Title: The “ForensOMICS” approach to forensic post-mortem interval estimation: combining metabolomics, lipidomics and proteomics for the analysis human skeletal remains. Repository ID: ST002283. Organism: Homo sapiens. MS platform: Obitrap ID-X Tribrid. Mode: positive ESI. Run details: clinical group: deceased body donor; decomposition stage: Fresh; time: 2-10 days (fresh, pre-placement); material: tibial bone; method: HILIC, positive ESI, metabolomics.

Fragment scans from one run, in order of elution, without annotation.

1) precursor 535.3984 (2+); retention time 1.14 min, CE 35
- Very strong (above 70% of base peak): 173.4643
- Strong (30-70%): 133.0854, 173.4551
- Medium (10-30%): 192.5365, 406.7496, 527.2096, 615.4878, 761.1091, 778.9064, 943.0164

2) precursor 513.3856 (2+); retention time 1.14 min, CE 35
- Very strong (above 70% of base peak): 133.0853
- Strong (30-70%): 147.3415, 147.3513, 147.3613, 147.3713, 173.4572, 173.4641, 331.7055, 643.8674, 900.9897

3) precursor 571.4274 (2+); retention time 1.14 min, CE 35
- Very strong (above 70% of base peak): 173.4631
- Strong (30-70%): 133.0852
- Medium (10-30%): 134.0891, 177.1115, 221.1377, 268.2191, 563.4195, 949.7238
- Weak (below 10%): 589.9288, 729.6771

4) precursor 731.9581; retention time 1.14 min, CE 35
- Very strong (above 70% of base peak): 89.0599, 133.0863
- Strong (30-70%): 177.1127
- Medium (10-30%): 87.0442, 99.0493, 154.9092, 211.1614, 325.2619, 689.3891, 698.7903

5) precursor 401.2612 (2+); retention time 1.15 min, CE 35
- Very strong (above 70% of base peak): 173.4606
- Medium (10-30%): 89.0592, 133.0855
- Weak (below 10%): 130.9142, 149.6965, 177.1110, 212.7990, 224.2677, 338.6387, 356.1804

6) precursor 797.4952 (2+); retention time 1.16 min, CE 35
- Very strong (above 70% of base peak): 173.4635
- Medium (10-30%): 133.0854, 173.4539, 185.0571, 199.1242, 287.2569, 417.8123, 541.5673, 617.6681, 790.3449

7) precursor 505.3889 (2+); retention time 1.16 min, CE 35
- Very strong (above 70% of base peak): 133.0853, 173.4627
- Strong (30-70%): 177.1115
- Medium (10-30%): 221.1379, 362.2219, 503.3066, 547.3292, 591.3533, 731.1317, 801.5939

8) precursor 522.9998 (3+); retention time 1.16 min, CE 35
- Very strong (above 70% of base peak): 133.0854, 173.4592
- Strong (30-70%): 177.1115, 221.1374
- Medium (10-30%): 173.4699, 199.1243, 353.2169, 519.7951, 727.4887, 1205.5494

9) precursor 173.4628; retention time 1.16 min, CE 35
- Very strong (above 70% of base peak): 173.4640
- Medium (10-30%): 51.8428, 79.3002, 86.6918, 108.5465, 124.5322, 125.0415

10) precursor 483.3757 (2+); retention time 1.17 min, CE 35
- Very strong (above 70% of base peak): 133.0853, 173.4637
- Medium (10-30%): 177.1116, 221.1378, 283.1737, 369.6101, 388.3257, 503.3042, 704.5710, 806.0403

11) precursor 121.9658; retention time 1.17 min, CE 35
- Very strong (above 70% of base peak): 51.0465, 105.1342

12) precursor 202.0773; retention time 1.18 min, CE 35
- Very strong (above 70% of base peak): 202.0770
- Weak (below 10%): 79.0739, 102.0909, 194.8295

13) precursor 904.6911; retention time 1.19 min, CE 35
- Very strong (above 70% of base peak): 124.8700, 127.1567, 128.9120, 133.0853, 306.6673
- Strong (30-70%): 105.8652

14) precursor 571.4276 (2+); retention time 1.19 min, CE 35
- Very strong (above 70% of base peak): 133.0853, 173.4635
- Strong (30-70%): 177.1114
- Medium (10-30%): 221.1373, 341.3405, 437.2729, 653.4131, 679.4069, 905.6918, 993.7374

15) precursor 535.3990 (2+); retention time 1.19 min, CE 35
- Very strong (above 70% of base peak): 173.4594
- Strong (30-70%): 133.0853
- Medium (10-30%): 177.1116, 186.3962, 221.1370, 349.6479, 609.3816, 747.4282, 996.0326, 1013.1790

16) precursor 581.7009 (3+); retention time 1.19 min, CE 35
- Very strong (above 70% of base peak): 173.4581
- Medium (10-30%): 173.4672, 177.1115, 280.0024, 282.2783, 299.3046, 385.3704, 442.0011, 621.3135, 951.5988

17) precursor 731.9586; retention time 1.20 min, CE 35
- Very strong (above 70% of base peak): 89.0599
- Strong (30-70%): 133.0863
- Medium (10-30%): 87.0441, 102.0670, 120.9775, 129.1031, 177.1131, 221.1388, 287.2540, 541.2464

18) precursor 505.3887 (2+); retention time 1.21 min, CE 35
- Very strong (above 70% of base peak): 133.0854
- Strong (30-70%): 173.4552, 173.4648, 177.1113, 362.2221
- Medium (10-30%): 199.1249, 221.1376, 547.3295, 591.3571, 1010.5975

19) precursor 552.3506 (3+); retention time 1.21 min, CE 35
- Very strong (above 70% of base peak): 173.4590
- Strong (30-70%): 177.1113, 535.4558
- Medium (10-30%): 199.1251, 221.1372, 353.0514, 536.4576, 655.0943, 1210.1219, 1649.6635

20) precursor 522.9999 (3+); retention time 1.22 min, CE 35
- Very strong (above 70% of base peak): 133.0853
- Strong (30-70%): 147.3587, 221.1376
- Medium (10-30%): 147.3670, 173.4644, 177.1117, 243.1503, 263.9280, 347.1554, 818.1530

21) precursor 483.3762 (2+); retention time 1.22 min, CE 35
- Very strong (above 70% of base peak): 173.4571
- Strong (30-70%): 133.0852, 173.4682
- Medium (10-30%): 177.1113, 221.1374, 283.1736, 466.3793, 802.2619, 825.6027, 867.6693

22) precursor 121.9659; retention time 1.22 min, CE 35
- Very strong (above 70% of base peak): 67.9894, 93.0568

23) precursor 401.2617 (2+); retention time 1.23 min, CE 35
- Very strong (above 70% of base peak): 89.0593, 133.0850, 147.3520
- Strong (30-70%): 147.3425, 147.3633, 147.3708, 147.3820, 173.4576, 173.4642, 177.1115

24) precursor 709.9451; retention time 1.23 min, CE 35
- Very strong (above 70% of base peak): 89.0599
- Strong (30-70%): 133.0862, 177.1126
- Medium (10-30%): 85.0929, 87.0443, 155.0997
- Weak (below 10%): 110.9377, 211.9636, 236.0884

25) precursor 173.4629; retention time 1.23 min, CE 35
- Very strong (above 70% of base peak): 173.4595
- Strong (30-70%): 60.3571, 60.4820, 97.0118, 118.3840
- Medium (10-30%): 52.1979, 90.3864, 141.5468, 141.6163

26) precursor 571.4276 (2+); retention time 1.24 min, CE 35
- Very strong (above 70% of base peak): 133.0854, 173.4596
- Medium (10-30%): 177.1118, 199.1248, 221.1377, 307.0298, 353.2177, 428.2585, 563.4165, 652.4150

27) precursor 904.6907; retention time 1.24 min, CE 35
- Very strong (above 70% of base peak): 133.0851, 489.6835, 888.6662
- Strong (30-70%): 103.9945, 128.1287, 157.9353, 183.8119, 444.1476

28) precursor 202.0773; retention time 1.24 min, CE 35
- Very strong (above 70% of base peak): 202.0771
- Weak (below 10%): 97.9593, 147.1673, 149.8696, 150.9698

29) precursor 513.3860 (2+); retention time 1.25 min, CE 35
- Very strong (above 70% of base peak): 133.0854
- Strong (30-70%): 147.3475, 147.3569, 147.3662, 147.3766, 147.3849, 173.4587, 189.5666, 319.1920, 341.2460

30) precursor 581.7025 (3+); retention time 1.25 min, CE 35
- Very strong (above 70% of base peak): 173.4591
- Medium (10-30%): 173.4683, 177.1111
- Weak (below 10%): 205.3517, 211.3881, 251.6641, 282.2783, 401.9495, 502.8950, 820.7505

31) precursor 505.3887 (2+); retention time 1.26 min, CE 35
- Very strong (above 70% of base peak): 173.4627
- Strong (30-70%): 133.0853
- Medium (10-30%): 173.4537, 177.1117, 199.1243, 221.1373, 362.2212, 591.3558, 945.6774
- Weak (below 10%): 117.0904

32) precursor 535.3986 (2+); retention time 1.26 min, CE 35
- Very strong (above 70% of base peak): 173.4620
- Medium (10-30%): 133.0854, 177.1115
- Weak (below 10%): 198.5616, 299.0612, 525.4510, 586.3069, 589.0487, 793.1730, 827.3938

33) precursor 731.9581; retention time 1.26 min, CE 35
- Very strong (above 70% of base peak): 89.0599
- Strong (30-70%): 133.0865
- Medium (10-30%): 87.0443, 117.0913, 177.1128, 221.1384, 343.3983, 344.8555, 352.0152, 671.9844

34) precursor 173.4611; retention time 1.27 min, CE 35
- Very strong (above 70% of base peak): 59.9713, 62.9285, 87.9313, 108.0780

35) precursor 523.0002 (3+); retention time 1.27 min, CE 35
- Very strong (above 70% of base peak): 173.4593
- Strong (30-70%): 133.0854, 177.1115
- Medium (10-30%): 221.1380, 238.1624, 243.1509, 259.7516, 552.5936, 632.3754, 927.0559

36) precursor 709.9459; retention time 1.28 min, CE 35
- Very strong (above 70% of base peak): 89.0599, 133.0863
- Strong (30-70%): 87.0441, 177.1126, 664.4589
- Medium (10-30%): 221.1386, 289.8234, 432.2491, 487.1382, 496.2690

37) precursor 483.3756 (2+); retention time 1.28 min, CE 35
- Very strong (above 70% of base peak): 133.0853
- Strong (30-70%): 173.4606, 177.1111, 221.1380, 283.1750, 340.2101
- Medium (10-30%): 349.5001, 360.9274, 489.7180, 671.0378

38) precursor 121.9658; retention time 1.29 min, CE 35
- Very strong (above 70% of base peak): 79.0415, 94.0647
- Strong (30-70%): 64.0174, 70.9219

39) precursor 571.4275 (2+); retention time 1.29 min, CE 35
- Very strong (above 70% of base peak): 133.0853, 173.4594
- Strong (30-70%): 177.1112
- Medium (10-30%): 161.6452, 199.1245, 221.1372, 321.5403, 428.7609, 563.4177, 697.4398

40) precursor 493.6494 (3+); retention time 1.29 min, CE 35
- Very strong (above 70% of base peak): 133.0853, 173.4551, 173.4656
- Medium (10-30%): 177.1115, 199.1246, 401.6695, 535.7164, 781.2306, 821.1508, 850.2110

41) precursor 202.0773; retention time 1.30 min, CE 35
- Very strong (above 70% of base peak): 202.0771
- Medium (10-30%): 173.4583, 173.4659
- Weak (below 10%): 54.4943, 58.8515, 126.2581, 136.5433, 170.2836, 173.4524, 173.4720

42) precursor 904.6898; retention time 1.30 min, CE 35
- Very strong (above 70% of base peak): 133.0851, 177.1114, 309.2547, 343.2452, 685.1377, 738.5308, 818.6197
- Strong (30-70%): 109.0680, 115.1420, 165.8074

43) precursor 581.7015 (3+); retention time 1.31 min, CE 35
- Very strong (above 70% of base peak): 173.4649
- Strong (30-70%): 173.4554, 177.1116
- Medium (10-30%): 184.8541, 199.1246, 221.1374, 267.8300, 282.2764, 376.0849, 1712.9751

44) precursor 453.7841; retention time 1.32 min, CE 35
- Very strong (above 70% of base peak): 89.0594
- Strong (30-70%): 156.1921, 160.1470, 205.0782, 238.8382, 448.4238

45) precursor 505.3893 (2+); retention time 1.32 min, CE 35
- Very strong (above 70% of base peak): 173.4630
- Medium (10-30%): 133.0852, 134.3977, 171.6420, 185.6815, 220.5426, 224.0298, 243.1514, 558.8865, 634.1733

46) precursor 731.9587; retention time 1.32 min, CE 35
- Very strong (above 70% of base peak): 89.0599
- Strong (30-70%): 87.0443, 133.0864, 177.1128
- Medium (10-30%): 285.0848, 457.1599, 683.7884

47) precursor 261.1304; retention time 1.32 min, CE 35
- Very strong (above 70% of base peak): 261.1301
- Medium (10-30%): 73.0623, 78.9957, 96.8970, 168.1824

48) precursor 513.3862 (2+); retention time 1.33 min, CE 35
- Very strong (above 70% of base peak): 133.0852, 173.4609
- Strong (30-70%): 147.3467, 147.3557, 147.3665, 177.1115, 182.1367, 254.0646, 464.3389, 1020.6646

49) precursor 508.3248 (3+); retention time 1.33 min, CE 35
- Very strong (above 70% of base peak): 133.0854, 173.4585, 491.4298
- Medium (10-30%): 173.4673, 177.1111, 221.1379, 243.7589, 300.3801, 493.4219, 527.9800

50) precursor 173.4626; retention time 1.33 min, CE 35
- Very strong (above 70% of base peak): 147.3512, 147.3611, 147.3687
- Strong (30-70%): 80.7811, 115.8294, 147.3325, 147.3414, 147.3787, 160.6534, 173.4645

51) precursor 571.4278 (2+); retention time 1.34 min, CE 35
- Very strong (above 70% of base peak): 133.0853, 173.4634
- Strong (30-70%): 177.1115
- Medium (10-30%): 117.0904, 134.0888, 199.1248, 221.1376, 428.7629, 563.4160, 616.5194

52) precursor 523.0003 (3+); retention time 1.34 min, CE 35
- Very strong (above 70% of base peak): 133.0854, 173.4583
- Strong (30-70%): 177.1114
- Medium (10-30%): 173.4671, 221.1380, 271.8977, 278.8761, 320.8429, 505.0807, 1278.0796

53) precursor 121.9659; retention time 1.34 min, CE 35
- Very strong (above 70% of base peak): 51.9532, 62.0418, 73.8912, 79.0539, 81.1033, 84.0526, 93.0571, 95.1161, 101.1339

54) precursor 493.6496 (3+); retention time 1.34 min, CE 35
- Very strong (above 70% of base peak): 133.0852
- Strong (30-70%): 147.3574, 173.4596, 177.1112, 221.1376
- Medium (10-30%): 147.3377, 147.3477, 147.3665, 199.1250, 319.2067

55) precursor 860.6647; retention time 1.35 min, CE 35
- Very strong (above 70% of base peak): 133.0855, 195.8231, 275.6982, 408.1955, 844.6393
- Strong (30-70%): 177.1099, 182.2063, 182.7848, 183.9908, 612.3943

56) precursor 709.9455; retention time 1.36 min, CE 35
- Very strong (above 70% of base peak): 89.0600
- Strong (30-70%): 133.0864
- Medium (10-30%): 87.0440, 166.8532, 177.1126, 221.1390, 496.2713, 658.8181, 664.4613, 692.4388

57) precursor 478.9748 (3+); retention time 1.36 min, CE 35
- Very strong (above 70% of base peak): 173.4617
- Strong (30-70%): 133.0853
- Medium (10-30%): 159.5681, 177.1118, 199.1248, 383.1045, 466.2677, 628.9163, 838.6235, 886.7213

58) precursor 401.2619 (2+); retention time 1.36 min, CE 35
- Very strong (above 70% of base peak): 89.0594, 133.0854, 173.4582, 173.4663
- Strong (30-70%): 212.0000, 221.1391, 340.6820, 355.5591, 455.0566, 742.7908

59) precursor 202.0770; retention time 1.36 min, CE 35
- Very strong (above 70% of base peak): 202.0771
- Medium (10-30%): 173.4564, 173.4660
- Weak (below 10%): 58.0623, 60.4642, 65.5623, 92.8232, 114.0237, 128.2063, 178.3465

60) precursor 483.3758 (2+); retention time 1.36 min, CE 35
- Very strong (above 70% of base peak): 133.0853
- Strong (30-70%): 147.3469, 147.3566, 173.4574, 173.4646, 177.1116, 283.1750, 284.1776, 340.2090
- Medium (10-30%): 162.2885

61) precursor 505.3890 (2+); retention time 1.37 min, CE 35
- Very strong (above 70% of base peak): 133.0853, 173.4578
- Strong (30-70%): 173.4673, 177.1113
- Medium (10-30%): 199.1244, 221.1375, 283.1751, 362.2219, 547.3273, 652.4011

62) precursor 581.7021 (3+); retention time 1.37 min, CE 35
- Very strong (above 70% of base peak): 173.4637
- Medium (10-30%): 150.3195, 159.7643, 173.4544, 177.1119, 188.0122, 221.1383, 221.6395, 292.5377, 472.7334

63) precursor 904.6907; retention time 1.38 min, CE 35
- Very strong (above 70% of base peak): 124.1640, 133.0855, 148.0943, 184.8665, 256.1122, 306.0022, 333.0165, 771.2215
- Strong (30-70%): 124.9859, 142.8173

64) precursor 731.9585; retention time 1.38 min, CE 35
- Very strong (above 70% of base peak): 89.0599
- Strong (30-70%): 133.0864
- Medium (10-30%): 87.0442, 95.8941, 177.1123, 204.0812, 217.0933, 221.1393, 269.3184, 637.1276

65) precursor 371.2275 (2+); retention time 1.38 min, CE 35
- Very strong (above 70% of base peak): 173.4616
- Strong (30-70%): 89.0593, 268.2620, 564.9725
- Medium (10-30%): 228.1303, 297.5076, 494.5469, 556.7162, 558.5454, 669.0192

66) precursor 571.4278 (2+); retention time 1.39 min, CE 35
- Very strong (above 70% of base peak): 133.0854, 173.4640
- Strong (30-70%): 177.1113, 428.7627
- Medium (10-30%): 134.0889, 173.4550, 199.1244, 221.1377, 563.4170, 653.4139

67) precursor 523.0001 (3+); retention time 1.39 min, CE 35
- Very strong (above 70% of base peak): 173.4613
- Strong (30-70%): 133.0853
- Medium (10-30%): 177.1117, 199.1246, 221.1374, 313.3434, 315.7031, 696.4348, 895.7877
- Weak (below 10%): 303.3698

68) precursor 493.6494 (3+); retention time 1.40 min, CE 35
- Very strong (above 70% of base peak): 173.4584
- Strong (30-70%): 133.0853
- Medium (10-30%): 173.4673, 177.1112, 199.1244, 221.1377, 289.1066, 323.1554, 477.4146, 546.9511

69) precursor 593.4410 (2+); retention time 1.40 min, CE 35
- Very strong (above 70% of base peak): 133.0853
- Strong (30-70%): 173.4632, 177.1109, 221.1376, 275.3496, 351.2793, 536.8950, 834.8904, 865.8801, 1126.8387

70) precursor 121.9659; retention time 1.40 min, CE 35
- Very strong (above 70% of base peak): 73.1025, 77.0653, 83.9321

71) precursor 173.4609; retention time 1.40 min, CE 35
- Very strong (above 70% of base peak): 173.4616
- Weak (below 10%): 53.8174, 65.4229, 81.8719, 85.5336, 114.4331, 116.3199, 126.7776, 158.4906, 167.4400

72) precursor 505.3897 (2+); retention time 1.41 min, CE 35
- Very strong (above 70% of base peak): 133.0853, 173.4601
- Strong (30-70%): 177.1114
- Medium (10-30%): 199.1244, 221.1370, 362.2217, 363.6669, 459.2789, 496.8758, 503.3040

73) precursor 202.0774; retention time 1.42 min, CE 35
- Very strong (above 70% of base peak): 202.0771
- Weak (below 10%): 75.9188, 117.1406, 126.0065, 139.9299

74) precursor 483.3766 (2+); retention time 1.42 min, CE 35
- Very strong (above 70% of base peak): 173.4586
- Strong (30-70%): 133.0854
- Medium (10-30%): 122.0748, 137.0886, 177.1118, 221.1375, 340.2076, 419.8150, 495.8681, 503.3078

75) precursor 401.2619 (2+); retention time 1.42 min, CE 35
- Very strong (above 70% of base peak): 89.0593, 147.3582, 173.4639
- Strong (30-70%): 133.0853, 147.3502, 147.3686, 204.6212, 404.3742, 549.3584, 738.9479

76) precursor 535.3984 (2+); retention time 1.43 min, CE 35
- Very strong (above 70% of base peak): 173.4624
- Strong (30-70%): 133.0851
- Medium (10-30%): 177.1119, 283.1753, 418.4879, 538.6420, 976.6736
- Weak (below 10%): 170.6370, 172.9736, 219.2074

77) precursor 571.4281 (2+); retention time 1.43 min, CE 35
- Very strong (above 70% of base peak): 173.4620
- Strong (30-70%): 133.0853, 177.1115
- Medium (10-30%): 178.1151, 221.1375, 283.1735, 563.4144, 623.5864, 636.3875, 741.4612

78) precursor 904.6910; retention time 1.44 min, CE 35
- Very strong (above 70% of base peak): 138.9951, 179.1339, 189.2326, 283.0805, 363.4475, 375.6801, 402.9207, 431.3621, 441.5150
- Strong (30-70%): 133.0859

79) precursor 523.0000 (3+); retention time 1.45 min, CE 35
- Very strong (above 70% of base peak): 173.4586
- Strong (30-70%): 133.0855
- Medium (10-30%): 177.1119, 221.1378, 283.1737, 578.1911, 601.3612, 802.2891, 1115.3330, 1202.4973

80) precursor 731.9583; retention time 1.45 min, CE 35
- Very strong (above 70% of base peak): 89.0599
- Strong (30-70%): 133.0863
- Medium (10-30%): 87.0440, 87.9593, 109.0625, 133.1724, 217.9804, 263.7202, 276.0072, 335.7705

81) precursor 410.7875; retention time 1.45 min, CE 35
- Very strong (above 70% of base peak): 173.4605
- Medium (10-30%): 64.7904, 83.4601, 84.8268, 113.7090, 142.1890, 167.8000, 241.4086

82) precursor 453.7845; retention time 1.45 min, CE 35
- Very strong (above 70% of base peak): 239.1480, 312.6920, 395.3610
- Strong (30-70%): 83.0740, 95.1199, 274.8495

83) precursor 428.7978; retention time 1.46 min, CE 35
- Very strong (above 70% of base peak): 103.9388, 125.0857, 170.1976, 280.2675, 301.3320, 328.9680, 369.9569, 422.7480

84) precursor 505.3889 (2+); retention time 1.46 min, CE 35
- Very strong (above 70% of base peak): 133.0853, 173.4647
- Strong (30-70%): 173.4552, 177.1115, 221.1375, 362.2212
- Medium (10-30%): 117.0908, 199.1245, 547.3325, 860.6651

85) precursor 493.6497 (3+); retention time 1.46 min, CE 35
- Very strong (above 70% of base peak): 133.0853, 173.4577
- Strong (30-70%): 173.4687, 177.1113
- Medium (10-30%): 453.6794, 570.4240, 636.8403, 654.4174, 1091.8373, 1449.8395

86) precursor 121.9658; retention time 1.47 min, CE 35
- Very strong (above 70% of base peak): 51.4893, 67.1076, 102.0844, 105.9865

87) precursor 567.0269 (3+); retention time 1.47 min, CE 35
- Very strong (above 70% of base peak): 147.3548, 147.3635, 173.4603
- Strong (30-70%): 147.3373, 147.3456, 147.3725, 177.1115, 221.1378, 412.4152, 1480.4244

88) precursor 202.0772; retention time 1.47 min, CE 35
- Very strong (above 70% of base peak): 202.0770
- Medium (10-30%): 173.4628
- Weak (below 10%): 52.8379, 59.8236, 60.0475, 65.4184, 96.2043, 173.4548

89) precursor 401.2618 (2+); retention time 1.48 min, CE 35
- Very strong (above 70% of base peak): 173.4572
- Strong (30-70%): 89.0592, 133.0856, 173.4667
- Medium (10-30%): 232.7385, 334.0481, 356.7292, 407.8091, 413.0054, 710.0491

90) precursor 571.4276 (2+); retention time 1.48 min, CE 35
- Very strong (above 70% of base peak): 133.0854, 173.4635
- Strong (30-70%): 177.1115
- Medium (10-30%): 173.4542, 221.1376, 325.2859, 391.6658, 428.7639, 563.4156, 861.6664

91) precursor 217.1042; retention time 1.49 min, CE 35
- Very strong (above 70% of base peak): 217.1040
- Medium (10-30%): 54.0607, 55.9597, 81.9257, 166.0291

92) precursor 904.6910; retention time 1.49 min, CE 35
- Very strong (above 70% of base peak): 133.0849, 296.1822, 300.2617, 542.1569, 700.9212, 832.4977, 841.1838, 888.6655
- Strong (30-70%): 177.1114, 285.2625

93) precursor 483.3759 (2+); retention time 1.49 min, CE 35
- Very strong (above 70% of base peak): 173.4569
- Strong (30-70%): 133.0854, 173.4662, 283.1749
- Medium (10-30%): 177.1115, 203.8814, 221.1372, 348.3019, 414.3105, 503.6878

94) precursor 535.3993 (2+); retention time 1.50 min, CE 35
- Very strong (above 70% of base peak): 133.0856, 173.4638
- Strong (30-70%): 177.1113, 286.7626, 432.8640, 499.0234, 505.4077, 666.9319, 910.4722, 1011.6730

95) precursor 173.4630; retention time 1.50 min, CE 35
- Very strong (above 70% of base peak): 88.9025, 147.8360, 150.0989
- Strong (30-70%): 55.9215

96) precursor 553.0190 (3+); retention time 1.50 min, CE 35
- Very strong (above 70% of base peak): 173.4651
- Strong (30-70%): 173.4558, 177.1113, 535.4557, 536.4581
- Medium (10-30%): 207.9628, 475.3038, 657.0679, 1186.9609, 1649.7316

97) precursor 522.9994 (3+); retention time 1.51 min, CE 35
- Very strong (above 70% of base peak): 133.0854, 173.4653
- Strong (30-70%): 173.4557, 177.1113, 199.1242, 221.1379
- Medium (10-30%): 529.4415, 612.1598, 657.9147, 1200.3578

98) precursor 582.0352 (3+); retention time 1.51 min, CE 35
- Very strong (above 70% of base peak): 147.3472, 147.3564, 147.3648, 173.4588, 221.1369
- Strong (30-70%): 147.3732, 174.2721, 261.9482, 932.5731, 1532.5541

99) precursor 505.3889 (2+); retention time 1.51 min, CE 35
- Very strong (above 70% of base peak): 133.0854, 173.4581
- Strong (30-70%): 177.1114, 362.2213
- Medium (10-30%): 173.4672, 221.1376, 274.8747, 341.3406, 547.3323
- Weak (below 10%): 158.0942

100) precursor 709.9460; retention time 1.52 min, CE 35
- Very strong (above 70% of base peak): 89.0600
- Strong (30-70%): 133.0864
- Medium (10-30%): 87.0442, 177.1125, 221.1387, 476.1596, 496.2723, 584.9959, 664.4603, 702.9580

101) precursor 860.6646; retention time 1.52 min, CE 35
- Very strong (above 70% of base peak): 133.0853
- Strong (30-70%): 179.9476, 198.8721, 251.8176, 263.2559, 301.1894, 317.7108, 344.1712, 423.5094, 519.5043

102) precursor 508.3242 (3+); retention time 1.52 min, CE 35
- Very strong (above 70% of base peak): 133.0854, 491.4297
- Strong (30-70%): 147.3550, 147.3638, 177.1113
- Medium (10-30%): 173.4642, 221.1380, 478.4145, 583.1741, 961.5861

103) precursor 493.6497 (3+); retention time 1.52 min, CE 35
- Very strong (above 70% of base peak): 133.0853, 173.4656, 177.1115
- Strong (30-70%): 173.4550, 221.1373
- Medium (10-30%): 246.8904, 252.2338, 474.6938, 672.6155, 1366.4073

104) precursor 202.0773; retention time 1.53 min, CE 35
- Very strong (above 70% of base peak): 202.0770
- Weak (below 10%): 59.9665, 62.9911, 134.0109, 151.8760

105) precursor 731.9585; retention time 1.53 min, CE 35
- Very strong (above 70% of base peak): 89.0599
- Strong (30-70%): 133.0863
- Medium (10-30%): 87.0442, 94.0959, 177.1127, 187.1223, 290.0399, 340.1028, 418.3350, 619.0544

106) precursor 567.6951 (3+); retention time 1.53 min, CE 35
- Very strong (above 70% of base peak): 147.3557, 147.3645, 177.1113
- Strong (30-70%): 147.3468, 147.3745, 173.4638, 221.1374, 319.8846, 946.7463, 1458.4421

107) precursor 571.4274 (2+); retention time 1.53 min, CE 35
- Very strong (above 70% of base peak): 173.4620
- Strong (30-70%): 133.0854
- Medium (10-30%): 131.0699, 177.1115, 384.0469, 420.4502, 448.9359
- Weak (below 10%): 221.6395, 434.4951, 450.9595

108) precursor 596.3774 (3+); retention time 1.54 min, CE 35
- Very strong (above 70% of base peak): 173.4608
- Medium (10-30%): 177.1113, 579.4811
- Weak (below 10%): 194.2990, 225.7339, 270.4865, 305.1501, 553.8240, 809.3815, 1132.8979

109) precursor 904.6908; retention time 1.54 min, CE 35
- Very strong (above 70% of base peak): 133.0853, 177.1116, 232.1666, 259.1627, 329.9625, 335.6688, 467.2244, 572.3610, 631.3734, 888.6708

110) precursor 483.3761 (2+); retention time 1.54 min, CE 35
- Very strong (above 70% of base peak): 173.4606
- Strong (30-70%): 133.0854
- Medium (10-30%): 146.2829, 177.1113, 199.1248, 251.5540, 260.0953, 283.1736, 284.1774, 647.6608

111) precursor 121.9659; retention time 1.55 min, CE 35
- Very strong (above 70% of base peak): 64.6082, 83.7242, 94.0648, 108.3453, 115.2152
- Strong (30-70%): 60.0983, 79.8558, 87.3942, 97.3228, 104.2130

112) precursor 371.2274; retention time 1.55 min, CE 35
- Very strong (above 70% of base peak): 89.0596, 133.0854, 309.8367
- Strong (30-70%): 68.1003, 77.8953, 94.9487, 109.0117, 314.0184, 359.4233

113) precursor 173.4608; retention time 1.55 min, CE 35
- Very strong (above 70% of base peak): 50.9746, 52.0561, 119.0836, 141.9792

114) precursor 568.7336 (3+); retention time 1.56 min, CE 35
- Very strong (above 70% of base peak): 173.4584
- Strong (30-70%): 551.4509
- Medium (10-30%): 173.4676, 177.1118, 221.1380, 377.0308, 531.4271, 593.4818, 764.5148, 1282.4448

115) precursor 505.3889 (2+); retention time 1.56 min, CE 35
- Very strong (above 70% of base peak): 133.0854, 173.4650
- Strong (30-70%): 173.4554, 177.1116, 362.2220
- Medium (10-30%): 221.1372, 265.1629, 292.6462, 294.1608, 635.3840

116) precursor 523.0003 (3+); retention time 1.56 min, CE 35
- Very strong (above 70% of base peak): 173.4612
- Strong (30-70%): 133.0853
- Medium (10-30%): 177.1113, 221.1371, 249.2923, 326.0865, 387.0002, 541.3220, 920.5712, 1121.1967

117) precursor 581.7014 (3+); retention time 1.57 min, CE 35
- Very strong (above 70% of base peak): 173.4563, 173.4659
- Strong (30-70%): 177.1114
- Medium (10-30%): 199.1248, 309.5777, 452.0766, 733.9676, 1004.0842, 1032.9517, 1574.2651

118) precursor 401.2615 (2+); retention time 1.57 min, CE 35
- Very strong (above 70% of base peak): 133.0856, 147.3544, 147.3626, 173.4612
- Strong (30-70%): 89.0592, 385.0345, 427.8536, 515.5325, 717.7842, 717.8665
